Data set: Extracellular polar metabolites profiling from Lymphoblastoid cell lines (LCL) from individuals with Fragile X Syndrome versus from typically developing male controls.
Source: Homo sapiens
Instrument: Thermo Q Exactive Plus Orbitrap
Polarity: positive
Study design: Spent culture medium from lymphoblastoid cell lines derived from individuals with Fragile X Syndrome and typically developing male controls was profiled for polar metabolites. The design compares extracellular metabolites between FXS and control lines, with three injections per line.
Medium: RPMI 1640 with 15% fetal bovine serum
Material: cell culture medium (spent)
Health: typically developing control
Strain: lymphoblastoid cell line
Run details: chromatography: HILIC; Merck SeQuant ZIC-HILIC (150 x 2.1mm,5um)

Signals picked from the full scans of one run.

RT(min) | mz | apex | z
12.71 | 124.041 | 1.1e5 | -
12.71 | 166.123 | 3.8e4 | -
12.71 | 117.066 | 3.0e4 | -
12.71 | 306.217 | 2.7e4 | -
12.73 | 153.091 | 4.8e4 | -
12.73 | 161.096 | 4.8e4 | -
12.73 | 708.509 | 4.1e4 | -
12.73 | 101.116 | 4.0e4 | -
12.73 | 249.067 | 4.0e4 | -
12.73 | 124.059 | 3.4e4 | -
12.78 | 124.041 | 1.1e5 | -
12.78 | 186.912 | 3.4e4 | -
12.81 | 116.962 | 5.8e4 | -
12.81 | 138.066 | 4.9e4 | -
12.81 | 150.027 | 3.4e4 | -
12.83 | 128.954 | 3.5e5 | -
12.86 | 134.117 | 7.7e4 | -
12.86 | 162.076 | 6.1e4 | -
12.86 | 144.927 | 5.2e4 | -
12.86 | 186.112 | 2.8e4 | -
12.86 | 150.055 | 2.7e4 | -
12.88 | 122.006 | 5.2e4 | -
12.88 | 147.065 | 3.8e4 | -
12.88 | 160.097 | 3.8e4 | -
12.88 | 252.144 | 3.8e4 | -
12.88 | 181.122 | 3.6e4 | -
12.90 | 295.077 | 5.1e4 | -
12.90 | 259.075 | 5.1e4 | -
12.90 | 192.138 | 5.0e4 | -
12.90 | 171.145 | 4.1e4 | -
12.90 | 167.107 | 4.0e4 | -
12.90 | 519.370 | 3.8e4 | -
12.93 | 317.059 | 1.3e5 | -
12.93 | 234.185 | 4.2e4 | -
12.93 | 202.107 | 4.0e4 | -
12.93 | 141.113 | 3.9e4 | -
12.93 | 317.047 | 3.7e4 | -
12.93 | 132.166 | 3.1e4 | -
12.95 | 172.097 | 5.6e4 | -
12.95 | 108.058 | 4.2e4 | -
